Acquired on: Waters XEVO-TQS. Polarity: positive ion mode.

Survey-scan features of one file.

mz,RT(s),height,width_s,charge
797.871,158,8.8e6,85,-
408.245,158,7.5e6,28,-
606.168,161,8.5e6,32,-
628.251,161,8.4e6,234,-
540.814,165,8.9e6,70,-
539.790,165,8.9e6,41,-
474.050,165,8.3e6,57,-
540.750,165,7.1e6,38,-
750.378,165,6.6e6,32,-
628.507,168,8.9e6,120,-
583.893,171,8.2e6,28,-
584.853,174,8.4e6,54,-
139.689,174,7.8e6,25,-
533.645,174,7.1e6,47,-
408.309,174,6.8e6,38,-
628.827,180,7.9e6,95,-
540.942,180,6.9e6,32,-
490.629,180,6.7e6,44,-
513.737,184,1.0e7,19,-
562.065,184,7.9e6,13,-
583.829,184,7.1e6,28,-
562.578,187,8.2e6,47,-
496.070,187,7.5e6,38,-
539.982,190,8.7e6,101,-
460.031,190,8.2e6,70,-
334.820,190,7.6e6,32,-
562.001,190,7.1e6,28,-
518.090,190,6.8e6,32,-
518.538,190,6.3e6,28,-
496.454,193,7.3e6,38,-
599.127,196,6.6e6,35,-
139.881,199,1.1e7,275,-
326.498,199,8.6e6,152,-
555.152,199,8.1e6,28,-
388.592,199,6.7e6,25,-
623.194,199,6.4e6,19,-
754.666,203,7.2e6,38,-
628.571,206,7.9e6,35,-
753.770,209,7.8e6,28,-
562.065,209,7.1e6,63,-
516.618,209,6.7e6,28,-
305.692,212,7.3e6,25,-
460.415,212,6.5e6,70,-
487.877,215,8.1e6,63,-
628.763,215,6.7e6,22,-
621.658,215,6.4e6,22,-
516.682,218,7.4e6,38,-
628.699,221,7.0e6,54,-
460.287,221,6.8e6,22,-
496.262,225,8.1e6,127,-
564.370,225,6.5e6,22,-
622.746,234,8.2e6,82,-
539.918,234,7.5e6,22,-
305.692,240,7.6e6,32,-
496.134,240,7.3e6,66,-
540.046,240,7.0e6,60,-
570.323,240,6.5e6,28,-
564.178,240,6.3e6,16,-
518.410,244,9.4e6,376,-
540.494,244,9.4e6,202,-
666.720,244,8.7e6,70,-
387.888,244,7.1e6,28,-
579.220,244,6.5e6,41,-
584.085,247,8.4e6,142,-
496.070,247,6.9e6,19,-
606.360,250,8.3e6,28,-
564.306,250,6.5e6,25,-
496.326,253,1.0e7,206,-
606.104,253,7.0e6,28,-
754.602,253,6.9e6,38,-
606.552,253,6.9e6,19,-
628.635,256,7.2e6,85,-
528.268,256,6.8e6,82,-
513.737,259,6.9e6,16,-
518.154,263,8.4e6,85,-
651.998,263,6.7e6,47,-
583.829,263,6.7e6,19,-
528.204,263,6.6e6,35,-
140.201,266,7.8e6,32,-
622.875,266,7.5e6,79,-
584.789,266,7.2e6,22,-
606.168,266,7.1e6,89,-
460.287,266,7.0e6,25,-
652.126,266,6.1e6,25,-
754.666,269,9.1e6,319,-
474.050,269,7.9e6,73,-
446.589,269,7.1e6,38,-
139.945,272,9.5e6,300,-
474.562,272,7.9e6,57,-
606.232,275,9.2e6,79,-
797.807,275,9.0e6,351,-
474.498,275,7.8e6,111,-
754.730,275,7.1e6,28,-
578.836,275,6.3e6,79,-
388.592,278,6.2e6,35,-
628.315,282,9.5e6,111,-
628.763,282,7.5e6,28,-
562.578,291,8.5e6,82,-
539.982,291,8.4e6,38,-
666.976,291,6.6e6,22,-
540.878,291,6.2e6,35,-
139.817,297,1.0e7,266,-
387.888,297,9.0e6,57,-
445.693,297,8.5e6,278,-
564.114,297,7.9e6,41,-
584.661,297,7.3e6,44,-
579.220,297,6.7e6,38,-
578.900,301,8.1e6,47,-
460.223,301,7.1e6,60,-
578.708,304,8.8e6,341,-
326.241,304,8.1e6,117,-
579.028,304,7.1e6,19,-
561.937,304,6.2e6,19,-
564.306,304,6.2e6,32,-
665.632,304,6.0e6,32,-
140.137,307,1.0e7,285,-
139.689,307,8.3e6,228,-
562.065,307,6.8e6,63,-
117.665,307,6.5e6,19,-
623.067,310,7.6e6,32,-
518.602,310,7.6e6,25,-
623.323,310,6.8e6,57,-
750.378,313,8.0e6,236,-
623.002,313,7.9e6,271,-
539.854,313,7.7e6,41,-
562.001,313,6.3e6,25,-
563.858,313,6.3e6,25,-
540.558,316,8.9e6,70,-
798.703,316,7.0e6,41,-
799.087,316,6.0e6,25,-
140.009,320,1.1e7,323,-
608.088,320,7.6e6,35,-
517.898,320,6.1e6,38,-
606.552,320,5.9e6,28,-
652.062,323,6.9e6,25,-
534.733,323,6.8e6,47,-
496.134,323,6.7e6,22,-
139.625,323,6.4e6,16,-
667.104,323,6.2e6,28,-
628.379,326,7.9e6,220,-
149.868,326,6.6e6,22,-
517.962,326,6.4e6,41,-
628.443,329,7.6e6,141,-
622.810,329,7.0e6,60,-
496.390,332,7.3e6,51,-
140.201,335,9.2e6,142,-
474.434,335,9.1e6,171,-
474.178,335,8.8e6,89,-
496.198,335,7.7e6,51,-
539.982,335,6.9e6,47,-
459.903,335,6.2e6,19,-
518.538,339,8.0e6,35,-
606.104,339,7.8e6,35,-
608.216,339,6.5e6,111,-
562.578,342,7.2e6,38,-
579.028,342,7.0e6,66,-
666.848,342,6.8e6,38,-
628.187,342,6.7e6,41,-
623.387,342,6.6e6,44,-
798.895,342,5.9e6,25,-
606.488,345,8.5e6,104,-
666.912,345,7.8e6,25,-
520.331,345,6.7e6,28,-
535.181,345,6.2e6,41,-
446.525,348,1.2e7,417,-
140.073,348,1.1e7,278,-
583.893,348,7.7e6,76,-
496.454,348,6.8e6,32,-
446.589,351,7.4e6,35,-
584.021,351,7.2e6,82,-
667.040,351,5.9e6,32,-
516.490,354,7.2e6,28,-
387.952,354,7.0e6,25,-
520.202,354,6.6e6,25,-
516.298,354,6.4e6,70,-
516.170,354,6.3e6,13,-
798.767,358,6.9e6,25,-
608.280,358,6.8e6,66,-
534.669,361,1.1e7,347,-
540.622,361,7.4e6,54,-
303.644,364,9.0e6,54,-
490.629,364,8.2e6,63,-
711.334,364,7.9e6,215,-
752.426,364,7.1e6,104,-
564.370,364,6.8e6,28,-
518.538,364,6.3e6,47,-
535.117,364,5.9e6,70,-
606.296,367,8.5e6,209,-
474.498,367,7.0e6,32,-
754.538,370,9.8e6,420,-
388.208,370,8.2e6,164,-
388.464,370,7.6e6,73,-
628.507,370,7.4e6,25,-
496.326,370,7.4e6,66,-
540.046,373,8.0e6,139,-
606.424,373,7.7e6,76,-
326.498,373,7.3e6,25,-
584.789,376,7.7e6,28,-
606.616,376,6.6e6,51,-
622.746,380,8.6e6,281,-
540.558,380,8.2e6,54,-
578.964,380,7.3e6,82,-
563.922,380,7.3e6,81,-
326.433,380,6.8e6,22,-
798.767,380,6.7e6,60,-
623.323,380,6.6e6,51,-
496.134,380,6.4e6,22,-
139.753,383,1.0e7,303,-
489.669,383,9.8e6,445,-
606.360,383,9.8e6,107,-
139.625,383,6.5e6,44,-
753.770,386,1.0e7,332,-
797.999,386,1.0e7,496,-
753.706,386,8.7e6,265,-
240.522,386,6.6e6,78,-
622.810,386,6.3e6,41,-
578.772,389,7.9e6,313,-
496.454,392,8.0e6,32,-
667.168,392,7.8e6,54,-
539.918,392,7.2e6,19,-
579.220,392,7.0e6,32,-
607.832,392,6.2e6,13,-
239.818,395,7.7e6,54,-
578.836,395,7.6e6,205,-
607.896,395,6.5e6,28,-
652.254,395,6.0e6,22,-
608.344,399,8.2e6,54,-
326.241,399,8.1e6,32,-
666.912,399,7.1e6,19,-
496.262,399,6.9e6,57,-
534.861,399,6.8e6,22,-
518.154,399,6.7e6,32,-
535.181,399,6.2e6,38,-
584.597,402,8.1e6,120,-
608.280,402,7.5e6,158,-
666.656,405,9.7e6,651,-
303.644,405,9.3e6,19,-
606.552,405,7.3e6,38,-
606.168,405,6.8e6,51,-
388.528,405,6.7e6,22,-
562.642,405,6.4e6,19,-
326.305,405,6.1e6,28,-
583.957,408,6.3e6,32,-
584.533,414,8.6e6,111,-
628.251,414,7.4e6,56,-
388.016,414,7.3e6,25,-
798.703,414,6.9e6,63,-
797.871,418,9.8e6,344,-
474.370,418,6.9e6,22,-
564.306,418,6.7e6,25,-
608.152,421,6.8e6,16,-
628.507,421,6.8e6,41,-
579.092,421,6.6e6,47,-
798.575,424,9.1e6,445,-
562.129,424,8.3e6,151,-
607.960,424,6.8e6,25,-
474.114,427,6.8e6,19,-
621.658,430,9.2e6,363,-
606.232,430,8.6e6,218,-
579.156,430,7.2e6,154,-
347.495,433,1.3e8,13,-
348.391,433,1.2e8,13,-
666.784,433,7.8e6,135,-
622.938,433,7.6e6,132,-
651.934,433,7.6e6,46,-
652.190,433,7.1e6,164,-
496.390,433,6.3e6,91,-
348.327,437,1.3e8,13,-
348.263,437,1.3e8,13,-
348.199,437,1.3e8,13,-
348.135,437,1.3e8,13,-
348.071,437,1.3e8,13,-
348.007,437,1.3e8,13,-
347.943,437,1.3e8,13,-
347.559,437,1.3e8,13,-
347.623,437,1.3e8,13,-
347.687,437,1.3e8,13,-
347.751,437,1.3e8,13,-
347.815,437,1.3e8,13,-
347.879,437,1.3e8,13,-
118.369,437,1.3e7,233,-
622.810,437,7.1e6,129,-
563.986,437,7.0e6,132,-
667.104,437,6.7e6,120,-
752.426,437,6.6e6,57,-
118.177,440,2.1e7,252,-
534.733,440,7.8e6,151,-
608.088,440,7.4e6,202,-
358.185,440,7.1e6,43,-
118.113,443,1.9e7,271,-
535.117,443,9.0e6,54,-
798.639,443,8.1e6,366,-
518.282,443,7.2e6,24,-
518.538,448,8.2e6,62,-
623.067,448,7.8e6,221,-
446.589,448,7.6e6,120,-
608.024,448,6.9e6,37,-
564.114,448,6.8e6,205,-
564.050,448,6.6e6,154,-
445.757,451,9.9e6,632,-
474.178,451,8.0e6,53,-
623.131,451,7.5e6,126,-
711.398,451,7.5e6,132,-
490.693,451,7.3e6,123,-
474.370,451,6.9e6,116,-
474.434,451,6.2e6,24,-
490.629,455,8.9e6,173,-
623.259,455,7.2e6,84,-
534.925,455,6.9e6,44,-
562.642,455,6.7e6,37,-
519.946,455,6.4e6,65,-
607.896,455,6.3e6,40,-
628.571,455,6.3e6,28,-
752.362,458,1.0e7,287,-
754.795,458,6.7e6,53,-
496.326,458,6.2e6,16,-
584.533,461,9.3e6,37,-
564.306,461,7.4e6,101,-
606.296,461,7.3e6,104,-
579.284,461,6.8e6,94,-
518.474,461,6.8e6,113,-
652.062,461,6.3e6,73,-
496.070,461,6.1e6,28,-
540.110,464,8.7e6,44,-
564.178,464,7.9e6,230,-
606.552,464,6.8e6,89,-
535.245,464,6.7e6,104,-
540.622,464,6.6e6,19,-
540.494,467,7.8e6,92,-
584.021,467,7.4e6,104,-
606.424,467,7.4e6,95,-
623.323,467,7.0e6,104,-
388.272,467,6.6e6,51,-
564.370,467,6.5e6,85,-
666.720,470,8.9e6,287,-
578.964,470,7.2e6,135,-
579.476,470,6.8e6,19,-
652.126,470,6.6e6,57,-
652.254,470,6.5e6,57,-
623.451,470,5.9e6,89,-
427.641,474,1.2e7,20,-
428.025,474,1.2e7,36,-
427.705,474,1.1e7,23,-
427.769,474,1.0e7,26,-
428.217,474,9.0e6,23,-
474.242,474,8.3e6,83,-
579.092,474,7.3e6,98,-
667.360,474,6.9e6,76,-
563.858,474,6.5e6,83,-
117.793,477,1.5e7,303,-
428.089,477,1.2e7,30,-
427.897,477,1.2e7,23,-
428.153,477,1.1e7,20,-
117.665,477,1.0e7,218,-
577.620,477,9.8e6,297,-
427.961,477,9.6e6,30,-
427.577,477,8.9e6,20,-
628.379,477,7.3e6,83,-
520.138,477,7.2e6,30,-
584.085,477,7.1e6,89,-
427.449,477,6.4e6,13,-
427.833,480,1.2e7,20,-
622.875,480,7.8e6,129,-
652.318,483,8.0e6,60,-
562.578,483,7.3e6,67,-
608.152,483,7.3e6,101,-
797.743,483,6.5e6,79,-
563.922,483,6.5e6,26,-
150.445,487,9.9e6,135,-
666.848,487,7.5e6,110,-
534.989,487,6.7e6,38,-
608.216,487,6.4e6,76,-
606.360,491,8.7e6,79,-
535.181,491,6.5e6,72,-
579.284,494,7.4e6,75,-
117.985,497,2.0e7,224,-
118.241,497,1.9e7,252,-
117.921,497,1.6e7,259,-
507.720,497,1.5e7,41,-
606.104,497,7.2e6,53,-
150.060,500,2.5e7,135,-
149.996,500,2.3e7,142,-
507.848,500,1.6e7,41,-
508.040,500,1.5e7,34,-
507.528,500,1.5e7,38,-
117.729,500,1.4e7,237,-
508.232,500,1.0e7,34,-
578.900,500,7.7e6,120,-
579.220,500,7.6e6,79,-
562.065,500,7.6e6,21,-
150.125,503,2.4e7,139,-
507.912,503,1.7e7,48,-
507.656,503,1.6e7,45,-
507.464,503,1.6e7,38,-
507.784,503,1.5e7,45,-
507.592,503,1.4e7,45,-
508.104,503,1.4e7,60,-
507.400,503,1.2e7,57,-
508.296,503,9.4e6,35,-
507.336,503,8.1e6,37,-
